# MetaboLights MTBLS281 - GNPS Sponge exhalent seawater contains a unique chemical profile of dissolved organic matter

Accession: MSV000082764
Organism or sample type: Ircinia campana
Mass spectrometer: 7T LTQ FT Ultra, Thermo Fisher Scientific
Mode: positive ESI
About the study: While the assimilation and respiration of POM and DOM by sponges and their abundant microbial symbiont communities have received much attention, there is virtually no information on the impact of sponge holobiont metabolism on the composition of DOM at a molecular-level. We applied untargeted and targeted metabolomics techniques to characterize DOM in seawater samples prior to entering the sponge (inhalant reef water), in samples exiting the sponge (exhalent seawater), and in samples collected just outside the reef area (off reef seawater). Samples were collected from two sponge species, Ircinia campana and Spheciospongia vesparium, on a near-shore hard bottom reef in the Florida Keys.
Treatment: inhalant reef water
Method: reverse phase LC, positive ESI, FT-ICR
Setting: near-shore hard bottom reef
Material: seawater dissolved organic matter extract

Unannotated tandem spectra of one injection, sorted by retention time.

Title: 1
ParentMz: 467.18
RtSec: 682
moz: [379.130, 403.125, 404.167, 405.228, 406.111, 407.072, 409.086, 413.122, 420.245, 421.115, 422.241, 423.172, 430.205, 431.093, 432.016, 435.151, 439.170, 448.341, 449.177, 450.199, 457.560, 458.560]
rel_int: [4, 10, 7, 8, 6, 5, 5, 4, 5, 19, 17, 16, 7, 21, 6, 13, 5, 49, 100, 16, 6, 5]

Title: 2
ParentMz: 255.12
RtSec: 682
moz: [138.102, 170.996, 177.126, 182.207, 184.964, 195.027, 196.090, 197.075, 199.023, 201.206, 208.127, 209.068, 210.231, 211.066, 212.962, 219.126, 222.249, 222.972, 227.054, 236.181, 237.066, 238.188]
rel_int: [5, 5, 3, 4, 3, 11, 6, 3, 4, 3, 7, 20, 6, 7, 6, 14, 4, 5, 11, 17, 100, 10]

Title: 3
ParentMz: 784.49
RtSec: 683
moz: [353.167, 440.997, 485.318, 573.254, 600.426, 633.792, 635.144, 679.314, 704.358, 722.773, 723.307, 725.064, 738.923, 739.927, 747.961, 748.557, 749.091, 757.364, 760.047, 765.636, 766.234, 767.270]
rel_int: [4, 2, 2, 5, 3, 2, 4, 4, 2, 4, 3, 2, 3, 6, 10, 5, 3, 2, 2, 4, 44, 100]

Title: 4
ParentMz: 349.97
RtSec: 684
moz: [211.822, 287.140, 289.206, 290.878, 292.004, 303.128, 304.160, 305.156, 306.080, 313.242, 314.103, 331.132, 332.117, 333.043]
rel_int: [2, 2, 3, 100, 3, 4, 5, 3, 4, 3, 3, 21, 33, 6]

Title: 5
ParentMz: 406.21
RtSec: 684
moz: [216.130, 258.126, 260.176, 308.263, 326.168, 344.270, 346.353, 352.201, 358.236, 360.227, 361.104, 362.147, 370.170, 376.363, 378.219, 387.311, 388.182, 389.190]
rel_int: [65, 2, 2, 4, 4, 4, 3, 5, 2, 7, 2, 9, 13, 5, 3, 5, 100, 12]

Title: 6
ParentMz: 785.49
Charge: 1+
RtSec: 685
moz: [353.107, 485.309, 585.289, 625.452, 658.092, 705.100, 721.718, 723.388, 724.461, 725.868, 739.002, 741.047, 741.635, 745.146, 748.798, 749.348, 750.216, 753.247, 765.173, 767.213, 768.231, 776.443]
rel_int: [6, 4, 3, 3, 3, 4, 4, 4, 5, 4, 5, 9, 4, 3, 6, 12, 4, 4, 3, 61, 100, 7]

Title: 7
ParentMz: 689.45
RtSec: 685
moz: [532.264, 561.286, 562.207, 563.165, 582.139, 586.170, 612.241, 626.031, 627.186, 630.277, 635.056, 645.282, 646.115, 652.596, 653.142, 654.052, 658.145, 666.969, 669.283, 671.166, 672.118, 680.240]
rel_int: [5, 3, 7, 3, 3, 4, 4, 4, 9, 4, 6, 18, 7, 5, 8, 10, 5, 6, 4, 100, 42, 7]

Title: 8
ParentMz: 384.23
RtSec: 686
moz: [132.986, 177.025, 198.850, 220.932, 243.133, 264.968, 310.049, 313.048, 321.151, 322.119, 324.132, 338.066, 339.081, 340.182, 348.127, 349.036, 352.272, 356.044, 362.207, 366.125, 367.080, 375.665]
rel_int: [6, 10, 7, 17, 17, 12, 4, 4, 4, 6, 5, 8, 11, 17, 18, 15, 6, 8, 9, 100, 45, 4]

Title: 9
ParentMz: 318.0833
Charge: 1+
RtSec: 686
moz: [151.942, 166.980, 178.989, 272.100, 299.193, 300.108, 301.158]
rel_int: [31, 100, 23, 4, 3, 20, 3]

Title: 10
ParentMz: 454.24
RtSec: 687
moz: [178.155, 206.078, 224.077, 234.196, 390.901, 409.115, 410.071, 418.288, 419.158, 422.065, 435.191, 436.191, 437.086]
rel_int: [2, 2, 16, 3, 2, 5, 5, 12, 4, 2, 6, 100, 18]

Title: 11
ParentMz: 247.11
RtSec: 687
moz: [146.956, 187.111, 201.054, 203.197, 204.044, 205.066, 219.112, 229.045, 230.105, 232.014]
rel_int: [34, 3, 9, 3, 2, 5, 10, 100, 4, 3]

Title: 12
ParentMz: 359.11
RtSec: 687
moz: [121.978, 269.297, 276.212, 277.096, 281.225, 294.232, 295.091, 297.132, 299.198, 301.116, 312.348, 313.264, 314.207, 315.256, 316.106, 322.307, 322.958, 327.098, 331.118, 340.143, 341.050, 342.013]
rel_int: [6, 4, 6, 4, 4, 35, 11, 4, 6, 4, 4, 19, 10, 16, 5, 5, 15, 4, 6, 44, 100, 15]

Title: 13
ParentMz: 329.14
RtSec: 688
moz: [249.105, 265.054, 268.959, 270.185, 283.021, 285.199, 286.133, 287.096, 293.048, 296.915, 301.199, 311.005, 311.954]
rel_int: [2, 6, 6, 2, 8, 5, 4, 2, 25, 3, 4, 100, 10]

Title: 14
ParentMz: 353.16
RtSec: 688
moz: [201.034, 235.187, 238.268, 279.906, 289.116, 290.151, 291.220, 293.042, 293.785, 294.844, 303.287, 307.051, 308.237, 309.020, 310.308, 317.055, 318.165, 321.032, 324.936, 334.118, 335.075, 335.965]
rel_int: [4, 2, 2, 2, 2, 2, 5, 9, 5, 21, 2, 13, 5, 8, 4, 12, 2, 6, 6, 5, 100, 19]

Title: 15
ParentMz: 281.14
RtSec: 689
moz: [165.990, 174.951, 179.011, 193.166, 212.079, 217.133, 219.000, 220.085, 221.044, 222.996, 235.144, 236.058, 237.074, 238.010, 239.151, 245.188, 249.156, 252.984, 260.848, 262.127, 263.063, 264.114]
rel_int: [8, 3, 3, 3, 4, 9, 5, 4, 15, 4, 13, 6, 7, 4, 6, 28, 5, 8, 3, 16, 100, 11]

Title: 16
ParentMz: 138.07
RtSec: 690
moz: [81.981, 95.939, 109.922, 110.862, 114.864, 119.966, 121.003]
rel_int: [10, 100, 19, 3, 2, 50, 3]

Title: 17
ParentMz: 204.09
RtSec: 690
moz: [119.050, 125.920, 138.071, 139.923, 143.937, 157.976, 162.067, 162.805, 167.947, 176.090, 185.938, 187.111, 204.088]
rel_int: [2, 38, 8, 2, 5, 4, 12, 3, 23, 12, 100, 5, 24]

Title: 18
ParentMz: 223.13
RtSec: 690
moz: [135.064, 139.985, 163.045, 165.095, 165.964, 177.012, 179.157, 181.022, 187.064, 191.065, 195.215, 204.061, 205.007, 206.120, 208.070]
rel_int: [3, 5, 7, 3, 13, 10, 4, 7, 2, 2, 7, 3, 100, 6, 2]

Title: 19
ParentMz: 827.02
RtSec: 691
moz: [604.439, 617.092, 702.319, 736.846, 741.118, 744.035, 747.171, 760.951, 764.244, 776.816, 780.357, 781.423, 782.299, 783.189, 787.617, 790.172, 791.341, 794.452, 808.282, 809.172, 817.894, 818.749]
rel_int: [4, 4, 5, 4, 5, 4, 4, 4, 8, 5, 9, 10, 20, 29, 4, 13, 13, 10, 100, 54, 4, 5]

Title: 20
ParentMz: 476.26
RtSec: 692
moz: [232.187, 246.169, 250.184, 262.233, 274.211, 290.205, 292.061, 318.256, 336.200, 337.166, 342.046, 412.064, 415.224, 416.197, 430.265, 431.184, 432.250, 440.124, 441.076, 457.279, 458.264, 459.125]
rel_int: [15, 9, 6, 6, 14, 13, 33, 8, 79, 8, 24, 6, 10, 8, 25, 11, 19, 19, 12, 31, 100, 26]

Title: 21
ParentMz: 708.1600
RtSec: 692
moz: [356.190, 404.229, 449.268, 463.016, 533.454, 593.191, 646.223, 654.976, 662.235, 663.018, 664.282, 665.416, 667.594, 671.072, 672.202, 673.265, 675.997, 680.171, 689.479, 690.198, 691.083, 699.236]
rel_int: [7, 5, 5, 5, 9, 5, 26, 5, 5, 10, 13, 7, 12, 4, 7, 13, 11, 6, 72, 100, 24, 7]

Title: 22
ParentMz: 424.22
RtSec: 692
moz: [361.165, 362.346, 364.256, 378.168, 379.151, 380.168, 388.125, 388.983, 405.241, 406.230, 407.085, 415.261]
rel_int: [4, 3, 3, 5, 3, 4, 2, 5, 10, 100, 13, 4]

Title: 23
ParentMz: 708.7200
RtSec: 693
moz: [438.523, 457.047, 463.319, 534.396, 553.697, 581.184, 604.344, 629.183, 654.695, 662.190, 664.167, 665.414, 671.857, 672.413, 673.091, 676.205, 677.187, 690.121, 691.095, 691.818, 693.437, 698.965]
rel_int: [5, 7, 4, 4, 6, 5, 5, 5, 7, 5, 19, 22, 8, 11, 25, 8, 7, 100, 83, 13, 4, 5]

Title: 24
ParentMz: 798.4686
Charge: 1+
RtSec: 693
moz: [239.156, 369.315, 591.116, 689.234, 693.431, 718.189, 736.457, 737.434, 738.293, 744.095, 754.207, 757.654, 762.052, 763.131, 766.660, 768.436, 775.618, 779.819, 780.406, 781.331, 782.567, 789.171]
rel_int: [4, 4, 5, 7, 5, 5, 8, 7, 5, 5, 19, 11, 28, 9, 8, 5, 6, 24, 100, 55, 6, 7]

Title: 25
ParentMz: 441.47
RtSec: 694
moz: [267.061, 315.379, 327.171, 359.166, 365.071, 377.261, 378.269, 378.950, 395.154, 396.220, 397.233, 398.361, 405.230, 406.143, 409.170, 410.130, 414.282, 423.118, 424.048, 425.010, 431.708, 432.721]
rel_int: [3, 4, 3, 3, 4, 4, 3, 4, 13, 10, 12, 9, 20, 9, 3, 4, 3, 100, 44, 4, 3, 4]

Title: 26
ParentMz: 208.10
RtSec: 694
moz: [138.045, 140.109, 148.069, 152.181, 162.068, 164.137, 165.995, 176.097, 180.043, 190.041, 191.092]
rel_int: [3, 2, 2, 3, 7, 3, 9, 4, 11, 100, 5]

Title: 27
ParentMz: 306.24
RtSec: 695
moz: [138.153, 166.098, 180.174, 260.189, 261.063, 262.210, 278.267, 288.120, 289.077]
rel_int: [2, 4, 100, 4, 3, 5, 3, 24, 10]

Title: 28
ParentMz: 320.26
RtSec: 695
moz: [108.986, 121.064, 134.944, 161.042, 166.127, 247.062, 248.046, 250.070, 256.138, 258.226, 260.136, 274.091, 275.243, 276.247, 277.255, 278.064, 284.288, 285.109, 288.080, 292.018, 302.098, 302.999]
rel_int: [3, 4, 8, 4, 3, 2, 2, 3, 4, 3, 5, 16, 8, 70, 4, 3, 4, 2, 8, 7, 100, 25]

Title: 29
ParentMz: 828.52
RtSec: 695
moz: [309.243, 353.330, 672.276, 691.051, 692.063, 701.240, 712.444, 723.342, 729.996, 748.245, 766.232, 774.215, 782.268, 783.005, 784.122, 792.358, 793.117, 806.860, 809.691, 810.192, 811.300, 818.013]
rel_int: [3, 7, 6, 4, 4, 5, 5, 7, 3, 6, 7, 8, 6, 5, 17, 21, 6, 5, 24, 100, 64, 4]

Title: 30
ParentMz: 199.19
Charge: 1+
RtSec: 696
moz: [82.980, 83.983, 94.960, 97.020, 111.079, 113.935, 121.062, 124.977, 128.933, 134.931, 136.994, 152.975, 154.088, 155.082, 157.115, 158.008, 163.117, 167.114, 170.943, 180.991, 182.085, 184.105]
rel_int: [7, 7, 8, 12, 6, 6, 7, 10, 5, 10, 6, 21, 6, 7, 12, 15, 17, 9, 21, 100, 14, 18]

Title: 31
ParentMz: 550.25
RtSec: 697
moz: [422.226, 451.854, 456.164, 468.997, 486.409, 488.368, 489.257, 497.009, 504.262, 505.140, 506.221, 513.552, 514.246, 514.787, 515.297, 518.077, 531.177, 532.182, 533.148, 534.347, 536.207, 540.989]
rel_int: [5, 3, 3, 2, 5, 4, 2, 5, 6, 5, 14, 4, 12, 3, 5, 2, 16, 100, 26, 3, 2, 3]

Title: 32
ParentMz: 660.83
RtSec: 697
moz: [497.204, 514.485, 568.056, 572.612, 576.505, 578.086, 580.038, 598.222, 599.296, 600.278, 614.207, 615.066, 616.290, 617.295, 623.972, 624.495, 625.204, 628.271, 642.247, 643.170, 644.285, 651.197]
rel_int: [5, 5, 5, 5, 5, 7, 7, 12, 6, 5, 8, 4, 27, 12, 15, 5, 7, 6, 100, 71, 6, 10]

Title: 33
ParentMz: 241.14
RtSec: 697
moz: [109.099, 165.067, 167.036, 171.081, 181.095, 195.061, 196.039, 197.119, 198.925, 205.030, 211.117, 213.195, 223.026, 224.039]
rel_int: [3, 2, 2, 3, 5, 10, 8, 6, 8, 8, 3, 12, 100, 5]

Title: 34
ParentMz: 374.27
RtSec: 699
moz: [233.021, 272.087, 288.038, 300.124, 301.174, 311.229, 313.208, 314.271, 318.134, 321.190, 328.242, 329.094, 330.186, 338.119, 339.046, 355.239, 356.187, 357.120, 365.063]
rel_int: [12, 6, 2, 3, 2, 3, 2, 2, 2, 2, 10, 7, 4, 10, 17, 2, 100, 26, 2]

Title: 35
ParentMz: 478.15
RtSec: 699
moz: [321.287, 349.332, 389.293, 397.295, 398.171, 405.211, 406.194, 415.214, 416.214, 431.255, 432.193, 433.283, 434.257, 435.075, 441.247, 442.160, 443.217, 446.148, 459.073, 460.050, 461.057, 468.503]
rel_int: [3, 4, 3, 3, 3, 3, 4, 7, 3, 5, 9, 13, 11, 4, 10, 17, 3, 3, 45, 100, 22, 4]

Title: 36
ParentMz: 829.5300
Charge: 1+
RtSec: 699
moz: [702.536, 713.034, 739.002, 747.033, 749.184, 757.907, 765.035, 767.016, 769.603, 771.403, 774.839, 775.454, 783.247, 785.312, 793.212, 794.045, 801.300, 801.848, 803.406, 810.416, 811.187, 812.168]
rel_int: [4, 7, 6, 4, 10, 6, 7, 5, 4, 7, 5, 8, 4, 18, 20, 7, 5, 5, 7, 6, 100, 64]

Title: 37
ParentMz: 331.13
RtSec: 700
moz: [162.047, 164.052, 257.093, 267.076, 271.101, 275.084, 285.179, 295.116, 303.139, 313.073, 314.023]
rel_int: [2, 2, 8, 3, 7, 13, 21, 5, 22, 100, 3]

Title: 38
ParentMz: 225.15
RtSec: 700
moz: [98.971, 108.906, 122.993, 125.017, 149.069, 155.134, 161.204, 163.084, 165.107, 166.036, 167.059, 169.001, 179.003, 181.031, 182.056, 182.992, 189.016, 193.107, 197.096, 206.118, 207.032, 208.048]
rel_int: [4, 14, 9, 4, 6, 4, 6, 3, 21, 3, 71, 6, 12, 5, 4, 9, 19, 5, 12, 3, 100, 5]

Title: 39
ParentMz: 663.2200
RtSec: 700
moz: [373.363, 529.144, 534.292, 535.144, 577.728, 590.327, 591.219, 599.354, 600.344, 601.209, 603.258, 617.213, 618.113, 618.913, 626.540, 627.049, 628.367, 631.291, 635.711, 644.288, 645.099, 646.101]
rel_int: [6, 5, 5, 7, 7, 6, 8, 6, 5, 8, 5, 7, 12, 11, 6, 17, 14, 4, 8, 27, 100, 22]

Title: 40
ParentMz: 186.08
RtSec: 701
moz: [59.931, 84.083, 88.094, 98.029, 125.942, 127.073, 128.046, 138.039, 140.099, 142.130, 144.059, 153.972, 155.932, 158.107, 168.030, 171.139]
rel_int: [4, 2, 3, 3, 21, 4, 5, 4, 5, 6, 23, 8, 5, 9, 100, 4]

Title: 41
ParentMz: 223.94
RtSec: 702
moz: [121.026, 135.144, 151.089, 161.008, 162.951, 163.999, 165.069, 168.041, 177.047, 178.078, 179.070, 181.109, 182.075, 183.003, 187.010, 192.111, 194.103, 195.003, 195.997, 205.052, 206.010, 207.023]
rel_int: [4, 4, 3, 5, 14, 7, 8, 7, 18, 13, 9, 9, 8, 19, 7, 5, 4, 16, 13, 100, 76, 11]

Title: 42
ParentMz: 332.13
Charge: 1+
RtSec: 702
moz: [258.052, 269.055, 271.131, 272.113, 275.280, 276.147, 286.142, 287.060, 288.135, 296.219, 300.105, 304.036, 313.116, 314.153, 315.102]
rel_int: [5, 3, 2, 6, 2, 11, 16, 6, 3, 7, 2, 15, 7, 100, 7]

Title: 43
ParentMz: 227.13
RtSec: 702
moz: [145.002, 167.091, 168.001, 171.181, 181.031, 182.093, 182.993, 184.154, 185.163, 191.048, 195.056, 199.054, 208.990, 210.086]
rel_int: [5, 2, 6, 3, 12, 6, 7, 4, 8, 5, 6, 14, 100, 8]

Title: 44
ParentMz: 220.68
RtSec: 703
moz: [147.012, 150.931, 159.995, 161.037, 161.978, 163.010, 164.085, 164.924, 174.077, 175.073, 175.955, 177.089, 177.999, 178.963, 189.981, 191.245, 192.076, 193.156, 201.997, 203.080, 204.024, 205.958]
rel_int: [4, 4, 8, 5, 7, 8, 5, 6, 9, 21, 18, 16, 17, 17, 4, 4, 17, 13, 84, 100, 7, 9]

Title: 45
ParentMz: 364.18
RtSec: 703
moz: [219.094, 220.186, 284.295, 290.364, 300.094, 302.085, 302.854, 303.960, 310.220, 317.069, 318.161, 319.127, 320.112, 321.177, 327.141, 328.147, 329.186, 332.176, 336.250, 345.202, 346.120, 347.011]
rel_int: [3, 3, 3, 6, 5, 9, 4, 5, 4, 6, 12, 14, 6, 13, 5, 6, 6, 7, 6, 26, 100, 32]

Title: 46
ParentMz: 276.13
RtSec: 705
moz: [175.007, 176.219, 184.143, 185.982, 201.938, 203.144, 204.158, 215.212, 215.938, 220.100, 229.998, 231.166, 232.002, 234.071, 244.061, 246.113, 247.145, 248.078, 257.105, 258.106, 259.178, 261.306]
rel_int: [5, 4, 3, 3, 4, 3, 4, 3, 9, 5, 14, 4, 17, 11, 10, 5, 3, 16, 6, 100, 18, 3]

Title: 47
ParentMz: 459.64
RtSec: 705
moz: [325.340, 331.274, 336.327, 344.059, 367.037, 377.223, 379.273, 398.251, 399.086, 400.049, 413.354, 414.174, 415.184, 416.198, 423.155, 424.147, 427.179, 428.265, 430.999, 441.183, 442.136, 443.169]
rel_int: [5, 4, 4, 4, 3, 5, 7, 5, 4, 6, 6, 14, 16, 11, 16, 11, 10, 7, 6, 100, 85, 5]

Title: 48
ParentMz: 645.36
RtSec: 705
moz: [493.334, 497.118, 500.244, 507.313, 530.217, 546.825, 565.238, 583.143, 585.139, 600.270, 601.254, 602.114, 608.640, 609.179, 610.387, 613.439, 614.341, 617.643, 618.482, 627.094, 628.214, 636.123]
rel_int: [5, 4, 5, 4, 4, 3, 5, 8, 7, 11, 17, 4, 4, 20, 6, 6, 3, 4, 5, 100, 27, 8]

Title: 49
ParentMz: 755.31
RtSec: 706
moz: [483.928, 578.202, 621.519, 641.358, 667.101, 675.377, 680.516, 693.204, 696.455, 697.287, 706.237, 706.907, 711.168, 718.933, 719.654, 726.556, 727.872, 728.943, 736.429, 737.172, 738.198, 745.600]
rel_int: [4, 4, 5, 7, 5, 10, 6, 9, 5, 7, 4, 4, 26, 5, 8, 4, 4, 6, 14, 100, 20, 4]

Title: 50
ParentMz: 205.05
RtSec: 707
moz: [92.944, 107.028, 109.015, 115.018, 127.138, 130.990, 132.882, 134.962, 137.063, 143.125, 145.127, 157.033, 159.097, 160.096, 160.979, 162.017, 162.972, 163.908, 169.015, 177.022, 187.025, 188.086]
rel_int: [7, 8, 5, 6, 12, 6, 6, 9, 7, 8, 16, 16, 22, 5, 36, 6, 16, 6, 22, 27, 100, 15]

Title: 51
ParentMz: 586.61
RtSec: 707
moz: [481.549, 486.216, 488.285, 498.516, 505.186, 522.206, 523.131, 524.101, 525.392, 526.230, 533.139, 540.145, 542.128, 543.244, 550.208, 551.059, 554.546, 568.181, 569.083, 570.383, 576.908, 578.641]
rel_int: [4, 3, 4, 5, 3, 3, 5, 15, 3, 4, 4, 6, 15, 14, 18, 23, 4, 100, 72, 10, 14, 4]

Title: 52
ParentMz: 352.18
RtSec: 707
moz: [222.135, 264.317, 280.150, 288.009, 289.217, 290.216, 291.103, 299.204, 306.065, 307.063, 308.108, 309.130, 316.208, 317.143, 319.888, 320.395, 321.164, 323.992, 333.110, 334.045, 334.974, 352.176]
rel_int: [3, 3, 3, 7, 4, 3, 3, 2, 16, 13, 8, 5, 16, 6, 4, 3, 2, 7, 5, 100, 45, 7]

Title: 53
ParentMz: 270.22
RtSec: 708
moz: [88.016, 100.081, 141.135, 155.954, 169.967, 175.197, 188.116, 198.022, 207.009, 210.097, 211.041, 223.971, 224.953, 226.051, 227.242, 228.106, 234.059, 235.034, 238.064, 242.084, 252.019, 252.978]
rel_int: [8, 2, 2, 4, 57, 2, 4, 17, 3, 9, 3, 29, 9, 11, 4, 5, 5, 5, 3, 11, 100, 20]

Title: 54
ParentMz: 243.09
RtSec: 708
moz: [172.013, 197.084, 197.994, 199.094, 199.999, 201.054, 211.095, 215.066, 216.058, 224.277, 225.036, 225.956]
rel_int: [100, 5, 62, 4, 66, 3, 3, 4, 11, 4, 27, 32]

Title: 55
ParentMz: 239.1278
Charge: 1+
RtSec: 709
moz: [122.996, 132.897, 163.083, 165.169, 175.130, 177.100, 178.056, 179.077, 181.004, 183.077, 193.019, 195.108, 197.041, 203.137, 206.989, 211.029, 221.038, 222.075]
rel_int: [2, 4, 2, 3, 3, 5, 2, 13, 9, 3, 15, 11, 12, 10, 6, 11, 100, 5]

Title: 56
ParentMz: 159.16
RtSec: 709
moz: [71.999, 87.952, 100.115, 102.113, 102.945, 112.982, 113.911, 114.907, 115.927, 116.975, 118.036, 122.922, 126.963, 130.123, 130.995, 140.924]
rel_int: [5, 3, 6, 8, 11, 14, 22, 27, 5, 11, 3, 6, 5, 3, 44, 100]

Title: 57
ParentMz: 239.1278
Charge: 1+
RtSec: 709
moz: [135.880, 166.080, 177.950, 180.056, 182.091, 194.058, 195.141, 196.068, 198.172, 208.012, 212.097, 221.027, 222.040, 223.113, 225.243]
rel_int: [2, 4, 2, 7, 4, 20, 9, 3, 3, 4, 7, 3, 100, 12, 3]

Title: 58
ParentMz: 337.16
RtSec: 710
moz: [196.974, 209.143, 263.234, 273.161, 275.117, 276.970, 283.066, 291.035, 292.275, 293.213, 295.216, 301.137, 301.834, 304.779, 305.291, 309.169, 309.935, 318.121, 319.025, 320.111, 328.157]
rel_int: [2, 3, 2, 5, 8, 6, 4, 14, 4, 8, 4, 16, 2, 3, 6, 7, 2, 6, 100, 13, 3]

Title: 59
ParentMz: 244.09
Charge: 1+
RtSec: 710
moz: [156.201, 168.036, 172.060, 172.999, 181.091, 185.054, 198.009, 199.052, 200.048, 201.001, 201.995, 212.173, 216.103, 217.094, 226.000, 227.030, 229.247]
rel_int: [2, 5, 58, 100, 2, 2, 49, 81, 42, 86, 3, 4, 12, 19, 49, 41, 5]

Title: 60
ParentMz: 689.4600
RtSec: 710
moz: [510.754, 601.192, 625.341, 626.590, 635.236, 643.151, 644.178, 645.141, 646.290, 653.150, 656.732, 657.315, 658.290, 659.352, 661.377, 667.374, 670.367, 671.126, 672.108, 672.623, 679.790, 680.553]
rel_int: [5, 9, 7, 7, 7, 7, 7, 15, 11, 17, 5, 6, 5, 4, 6, 7, 5, 100, 29, 5, 5, 7]

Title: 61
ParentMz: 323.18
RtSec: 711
moz: [148.071, 192.024, 205.127, 209.125, 235.024, 243.219, 245.121, 249.219, 259.210, 263.115, 264.058, 274.916, 277.089, 279.068, 280.045, 281.114, 287.077, 291.095, 295.153, 305.042, 306.113, 314.746]
rel_int: [17, 8, 3, 3, 3, 2, 4, 3, 4, 5, 3, 3, 14, 5, 4, 6, 18, 3, 7, 100, 8, 3]

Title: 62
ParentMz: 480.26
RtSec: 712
moz: [369.302, 398.252, 399.217, 413.134, 416.276, 417.196, 418.219, 420.088, 422.202, 433.386, 434.156, 435.183, 436.288, 437.299, 443.248, 444.103, 444.977, 452.197, 461.265, 462.174, 463.129, 471.194]
rel_int: [3, 5, 5, 3, 4, 9, 7, 8, 4, 5, 9, 8, 45, 8, 3, 14, 15, 3, 37, 100, 41, 10]

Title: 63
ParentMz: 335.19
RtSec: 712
moz: [205.109, 208.028, 261.063, 271.185, 273.138, 275.301, 289.021, 289.956, 291.185, 293.117, 299.080, 303.054, 307.213, 317.087, 318.006]
rel_int: [4, 2, 3, 3, 5, 5, 8, 4, 8, 3, 12, 2, 10, 100, 15]
